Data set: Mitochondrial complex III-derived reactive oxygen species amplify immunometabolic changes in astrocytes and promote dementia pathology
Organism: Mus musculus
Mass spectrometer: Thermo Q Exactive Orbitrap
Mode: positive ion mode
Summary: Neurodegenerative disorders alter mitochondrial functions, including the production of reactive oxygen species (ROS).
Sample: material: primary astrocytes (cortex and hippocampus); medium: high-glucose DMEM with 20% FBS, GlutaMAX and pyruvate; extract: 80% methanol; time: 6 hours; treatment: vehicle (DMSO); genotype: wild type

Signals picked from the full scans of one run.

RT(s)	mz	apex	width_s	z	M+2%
340	170.117	9.1e4	14	-	-
341	210.133	1.1e5	18	-	-
341	233.149	9.7e4	14	-	-
341	148.042	4.5e4	14	-	-
343	123.055	4.3e5	34	-	-
343	115.063	3.3e5	13	1	-
343	249.106	8.9e4	9	-	-
343	188.128	5.8e4	17	-	-
343	231.144	4.7e4	14	-	-
344	177.074	1.7e5	14	-	-
344	152.022	1.5e5	14	-	-
344	237.083	1.2e5	13	-	-
344	278.059	7.8e4	16	-	-
344	116.082	7.0e4	14	-	-
344	255.093	5.2e4	13	-	-
344	228.122	4.3e4	12	-	-
345	360.061	5.0e4	12	-	-
347	114.062	1.8e5	12	-	-
347	114.063	1.2e5	10	-	-
347	166.072	5.1e4	16	-	-
347	192.101	4.4e4	21	-	-
347	330.165	3.8e4	12	-	-
348	197.128	1.1e5	16	-	-
348	181.031	9.5e4	52	-	-
348	165.045	5.0e4	6	-	-
349	371.999	4.1e4	73	-	-
351	118.082	4.7e4	17	-	-
352	329.989	4.8e4	92	-	-
352	352.967	3.9e4	104	-	-
353	183.028	4.7e4	45	-	-
354	208.024	9.1e4	112	-	-
354	412.976	5.4e4	90	1	-
354	182.032	4.6e4	112	-	-
356	306.028	1.7e5	73	1	26
356	269.010	5.2e4	72	-	-
357	330.973	1.1e5	87	1	32
357	264.017	1.0e5	99	-	-
357	288.030	8.8e4	97	-	-
357	262.977	6.4e4	98	-	-
357	227.018	3.9e4	69	-	-
358	329.006	1.8e5	101	1	-
358	432.008	5.5e4	53	-	-
360	223.041	2.3e5	80	1	-
360	165.045	7.3e4	12	-	-
360	347.004	6.2e4	73	1	-
360	311.020	5.5e4	77	-	-
360	240.120	4.6e4	16	-	-
360	267.030	4.3e4	60	-	-
361	348.038	9.9e4	57	-	-
361	308.007	8.2e4	78	1	-
362	216.170	4.2e5	14	1	-
362	225.020	1.3e5	85	-	-
362	350.017	7.3e4	66	-	-
362	312.999	6.8e4	77	-	-
362	189.123	6.6e4	21	-	-
362	208.118	5.2e4	17	-	-
363	199.041	1.1e5	89	-	-
363	225.038	6.9e4	63	-	-
363	99.074	6.4e4	240	-	-
363	165.043	6.1e4	70	-	-
363	247.053	4.4e4	61	-	-
365	207.027	7.5e4	86	-	-
366	241.154	2.0e5	19	1	-
366	146.019	5.4e4	210	-	-
367	139.050	5.8e4	22	-	-
369	229.154	3.6e5	14	1	-
369	175.045	2.3e5	13	1	15
369	165.045	6.7e4	14	-	-
369	293.045	5.0e4	18	-	-
369	184.118	4.0e4	13	-	-
370	216.071	1.6e5	14	-	-
370	167.091	1.2e5	14	-	-
370	197.027	9.2e4	13	-	-
370	271.063	7.1e4	17	-	-
370	219.071	4.1e4	17	-	-
371	249.081	1.5e5	16	1	16
374	118.082	3.8e4	26	-	-
378	195.098	1.2e5	17	-	-
379	138.043	4.6e4	16	-	-
379	260.062	4.6e4	17	-	-
380	200.054	2.6e5	16	1	-
380	175.001	1.3e5	16	-	-
380	127.123	9.0e4	18	-	-
382	279.068	4.5e4	12	-	-
383	227.030	6.7e4	16	-	-
383	202.067	6.6e4	16	-	-
383	139.098	5.6e4	22	-	-
384	244.088	2.4e5	12	1	13
384	183.022	7.3e4	16	-	-
384	242.047	6.6e4	17	1	34
384	332.005	5.8e4	18	1	-
384	263.032	4.9e4	12	-	-
384	143.029	4.6e4	14	-	-
384	265.062	4.2e4	18	-	-
386	225.083	5.0e5	18	1	14
386	203.062	4.9e5	12	1	13
386	225.033	4.8e5	16	-	-
386	186.054	1.2e5	19	-	-
386	223.052	1.1e5	17	1	32
386	325.033	1.0e5	17	1	33
386	244.026	8.2e4	17	-	-
386	226.033	6.0e4	16	-	-
386	351.010	5.5e4	13	1	32
386	389.014	5.4e4	49	1	-
386	330.026	5.2e4	17	-	-
386	350.029	4.0e4	14	-	-
387	283.022	6.3e4	16	-	-
387	288.016	4.9e4	16	-	-
387	83.021	4.9e4	16	-	-
387	200.175	4.4e4	18	-	-
387	451.013	4.3e4	18	-	-
388	178.086	1.8e5	15	-	-
392	112.050	1.9e5	16	-	-
392	264.107	8.5e4	15	-	-
392	165.045	7.9e4	12	-	-
392	176.105	5.8e4	67	-	-
392	72.068	4.6e4	150	-	-
393	330.090	1.3e5	9	-	-
393	189.123	1.2e5	16	-	-
393	494.072	6.4e4	10	1	-
395	352.061	2.4e5	17	1	14
395	228.097	9.3e4	16	-	-
395	308.108	9.1e4	12	1	-
396	412.069	7.1e4	14	1	-
396	120.102	6.5e4	13	-	-
396	453.096	4.7e4	15	-	-
396	393.062	3.9e4	16	-	-
396	391.082	3.7e4	17	-	-
397	311.084	5.1e5	18	-	-
397	202.154	1.5e5	11	-	-
397	286.150	1.4e5	9	-	-
397	152.070	8.5e4	28	-	-
397	328.098	7.3e4	18	-	-
397	513.104	4.5e4	9	-	-
398	103.054	4.2e5	6	-	-
398	286.089	3.7e5	14	1	-
398	270.058	2.7e5	18	1	-
398	131.049	2.4e5	6	-	-
398	166.073	8.9e4	12	-	-
398	250.079	5.3e4	15	-	-
398	292.103	4.5e4	12	-	-
399	416.142	4.0e5	13	-	-
399	457.118	1.5e5	15	1	-
399	77.038	7.4e4	6	-	-
399	158.081	5.7e4	17	-	-
399	302.063	5.3e4	7	-	-
399	624.163	3.9e4	11	-	-
401	166.076	2.4e5	11	-	-
401	562.176	2.0e5	13	1	-
401	120.076	1.5e5	9	-	-
401	870.338	1.2e5	9	1	52
401	178.108	9.2e4	143	-	-
401	471.145	6.7e4	12	-	-
401	125.082	5.5e4	11	-	-
401	127.086	5.1e4	74	-	-
401	467.171	4.9e4	10	2	-
401	203.183	4.8e4	21	-	-
401	137.071	4.5e4	148	-	-
401	165.078	4.4e4	9	-	-
401	600.202	4.3e4	10	-	-
401	724.272	4.1e4	7	-	-
401	130.097	4.0e4	6	-	-
401	104.061	3.9e4	7	-	-
401	175.118	3.7e4	17	-	-
402	167.083	4.4e5	11	-	-
402	248.076	3.7e5	16	1	12
402	250.050	2.0e5	15	-	-
402	728.243	1.6e5	11	1	27
402	540.687	1.5e5	9	1	-
402	529.698	1.5e5	9	2	-
402	529.197	1.2e5	9	-	-
402	107.049	1.2e5	13	-	-
402	312.086	1.2e5	18	-	-
402	270.147	1.2e5	26	-	-
402	622.184	1.0e5	11	1	-
402	353.133	9.6e4	9	-	-
402	435.673	9.5e4	9	2	-
402	148.075	8.6e4	12	-	-
402	436.674	7.9e4	6	-	-
402	266.086	7.8e4	13	-	-
402	683.291	6.9e4	6	-	-
402	749.236	5.9e4	9	-	-
402	183.113	5.7e4	14	-	-
402	119.073	5.6e4	11	-	-
402	758.737	5.1e4	9	-	-
402	288.118	4.8e4	13	-	-
402	914.301	4.7e4	6	-	-
402	226.023	4.7e4	15	-	-
402	723.270	4.4e4	9	-	-
402	323.053	4.4e4	12	-	-
402	473.124	4.4e4	15	-	-
402	84.057	4.3e4	11	-	-
402	472.147	4.0e4	11	-	-
402	185.164	4.0e4	176	-	-
402	576.203	3.7e4	9	-	-
403	540.195	4.9e5	11	1	18
403	149.059	4.5e5	12	1	-
403	234.076	4.1e5	26	-	-
403	727.241	1.8e5	11	-	-
403	417.144	1.3e5	12	-	-
403	121.078	1.1e5	12	-	-
403	270.108	9.6e4	16	-	-
403	213.098	8.7e4	22	-	-
403	91.054	8.3e4	13	-	-
403	504.264	7.3e4	13	-	-
403	313.082	7.2e4	17	-	-
403	165.043	7.0e4	11	-	-
403	308.097	6.7e4	15	-	-
403	618.213	5.4e4	11	-	-
403	770.229	5.1e4	5	-	-
403	416.078	5.0e4	16	-	-
403	915.303	4.9e4	6	1	-
403	272.055	4.5e4	16	-	-
403	619.215	4.5e4	10	-	-
403	161.107	4.5e4	10	-	-
403	172.075	4.3e4	12	-	-
403	705.265	4.3e4	9	-	-
403	620.192	4.2e4	10	-	-
403	564.221	3.8e4	9	-	-
404	123.055	4.9e5	83	-	-
404	171.112	3.7e5	152	1	-
404	131.049	3.4e5	9	1	-
404	133.105	2.3e5	4	-	-
404	435.136	1.2e5	12	-	-
404	311.134	1.2e5	16	-	-
404	375.115	1.0e5	13	1	-
404	245.149	9.4e4	18	-	-
404	397.110	8.5e4	13	-	-
404	77.038	8.2e4	9	-	-
404	104.057	5.6e4	10	-	-
404	589.459	5.3e4	21	-	-
404	251.076	4.9e4	15	-	-
404	188.068	4.7e4	9	-	-
404	414.098	4.4e4	15	-	-
404	79.054	4.3e4	10	-	-
404	496.141	3.7e4	6	-	-
406	370.109	6.8e4	17	-	-
406	82.997	5.4e4	52	-	-
406	418.139	5.3e4	11	-	-
406	261.120	3.9e4	15	-	-
407	76.076	3.0e5	12	-	-
407	148.096	2.2e5	16	-	-
407	512.204	4.4e4	6	-	-
407	235.080	4.0e4	16	-	-
408	693.257	6.9e4	6	1	-
408	251.036	3.8e4	7	-	-
409	484.228	3.4e5	7	1	16
409	506.211	1.5e5	10	1	-
409	234.022	1.1e5	12	-	-
409	117.113	8.6e4	22	-	-
409	528.192	7.7e4	7	-	-
409	215.138	5.3e4	22	-	-
409	181.162	5.1e4	44	-	-
409	193.045	4.3e4	6	-	-
409	293.046	3.7e4	7	-	-
410	118.122	3.7e5	15	1	-
410	204.111	3.7e5	15	-	-
410	379.170	3.3e5	12	1	14
410	360.176	2.7e5	12	1	13
410	423.134	8.2e4	9	-	-
410	164.070	8.0e4	16	-	-
410	401.152	7.7e4	11	-	-
410	204.105	7.3e4	16	-	-
410	305.095	5.5e4	10	-	-
410	136.021	4.7e4	13	-	-
410	588.201	4.3e4	6	-	-
410	132.064	4.3e4	18	-	-
410	153.090	4.2e4	21	-	-
410	84.057	4.1e4	12	-	-
410	164.143	4.0e4	7	-	-
412	382.158	1.8e5	11	1	-
412	494.207	8.3e4	12	-	-
412	659.274	6.3e4	5	-	-
412	132.987	4.1e4	7	-	-
412	169.096	4.1e4	10	-	-
413	450.244	4.1e5	12	1	15
413	160.096	8.2e4	18	-	-
413	554.216	6.5e4	7	-	-
413	456.222	6.1e4	8	2	-
413	204.144	6.1e4	13	-	-
413	495.211	5.6e4	6	-	-
413	660.275	4.8e4	5	-	-
413	371.206	4.2e4	27	-	-
413	273.129	3.9e4	22	-	-
414	472.226	1.7e5	12	1	-
414	132.093	1.7e5	12	-	-
414	132.111	1.5e5	15	-	-
414	85.028	1.2e5	7	-	-
414	132.090	1.1e5	12	-	-
414	461.226	9.3e4	13	2	-
414	625.289	7.9e4	10	-	-
414	87.093	4.5e4	15	-	-
414	228.232	4.5e4	16	-	-
414	142.086	4.0e4	13	-	-
414	532.259	3.7e4	7	-	-
415	226.104	2.8e5	15	1	-
415	700.417	1.8e5	10	-	-
415	444.236	1.1e5	10	2	-
415	626.291	9.0e4	8	1	21
415	734.401	8.5e4	8	1	59
415	258.119	6.5e4	5	-	-
415	365.158	5.0e4	12	-	-
415	305.678	5.0e4	6	-	-
415	75.031	5.0e4	13	-	-
415	156.102	4.5e4	10	-	-
417	205.120	2.0e5	16	-	-
417	236.124	1.6e5	17	-	-
417	455.222	1.0e5	10	2	-
417	118.081	1.0e5	10	-	-
417	521.234	7.1e4	12	-	-
417	361.697	6.3e4	7	-	-
417	474.250	5.1e4	11	-	-
417	399.703	4.2e4	7	-	-
417	217.092	4.1e4	15	-	-
418	204.115	4.6e5	15	1	-
418	438.242	4.0e5	12	-	-
418	214.091	2.8e5	16	-	-
418	591.305	2.0e5	11	-	-
418	277.150	1.6e5	18	-	-
418	592.306	1.6e5	8	1	-
418	382.711	1.1e5	10	2	-
418	145.049	9.3e4	16	-	-
418	569.323	9.1e4	7	1	27
418	498.250	8.6e4	13	1	-
418	517.262	8.5e4	10	-	-
418	515.267	7.3e4	5	2	-
418	367.704	7.3e4	8	1	-
418	440.239	6.9e4	10	-	-
418	518.239	6.4e4	10	-	-
418	744.381	5.2e4	6	-	-
418	426.192	4.9e4	10	-	-
418	623.800	4.3e4	5	-	-
419	348.173	4.7e5	15	1	12
419	460.223	2.5e5	10	-	-
419	427.745	2.1e5	7	2	-
419	427.244	1.7e5	10	-	-
419	438.730	1.5e5	7	2	-
419	274.113	1.5e5	16	-	-
419	516.260	1.2e5	12	-	-
419	350.712	1.2e5	10	-	-
419	382.210	1.2e5	7	-	-
419	202.118	9.7e4	16	-	-
419	701.420	9.2e4	8	1	-
419	232.102	7.5e4	16	-	-
419	285.164	6.3e4	12	-	-
419	629.344	5.0e4	6	-	-
419	191.048	4.9e4	11	-	-
419	158.081	4.7e4	15	-	-
419	289.068	3.9e4	8	-	-
420	132.108	3.4e5	15	-	-
420	176.065	3.1e5	13	-	-
420	520.232	1.5e5	12	-	-
420	438.228	1.5e5	8	-	-
420	351.213	9.8e4	8	-	-
420	165.043	9.1e4	29	-	-
420	134.026	8.3e4	13	-	-
420	307.146	6.1e4	7	-	-
420	127.123	5.1e4	11	-	-
420	518.258	4.8e4	8	-	-
421	439.244	9.7e4	13	-	-
421	321.201	9.1e4	7	-	-
421	673.307	6.0e4	11	-	-
421	368.170	5.4e4	11	-	-
421	259.190	4.0e4	11	-	-
421	804.390	3.7e4	6	-	-
423	223.165	1.2e5	10	-	-
423	111.079	5.2e4	7	-	-
423	132.061	5.2e4	13	-	-
423	142.086	4.2e4	15	-	-
424	278.102	1.5e5	38	1	-
424	279.098	1.4e5	39	-	-
424	336.124	1.3e5	40	-	-
424	382.093	7.8e4	31	1	-
424	448.174	6.5e4	27	-	-
424	189.073	4.2e4	6	-	-
424	293.074	4.2e4	12	-	-
424	396.165	3.7e4	15	-	-
425	118.081	4.1e5	11	-	-
425	118.080	2.7e5	6	-	-
425	375.178	5.4e4	9	-	-
425	460.238	4.5e4	9	-	-
426	166.048	9.3e4	18	-	-
426	192.101	6.6e4	10	-	-
426	302.108	5.8e4	10	-	-
426	531.161	5.7e4	12	-	-
427	318.077	2.3e5	20	1	-
427	209.091	2.2e5	15	1	-
427	235.165	1.8e5	9	-	-
427	247.003	1.7e5	12	-	-
427	395.163	1.6e5	13	-	-
427	165.044	1.1e5	6	-	-
427	241.103	1.0e5	12	-	-
427	177.136	1.0e5	12	-	-
427	225.020	8.1e4	11	-	-
427	311.020	6.3e4	11	-	-
427	312.999	5.1e4	7	-	-
427	110.060	4.0e4	12	-	-
427	238.071	3.8e4	39	-	-
427	192.065	3.8e4	15	-	-
429	283.113	2.0e5	10	1	-
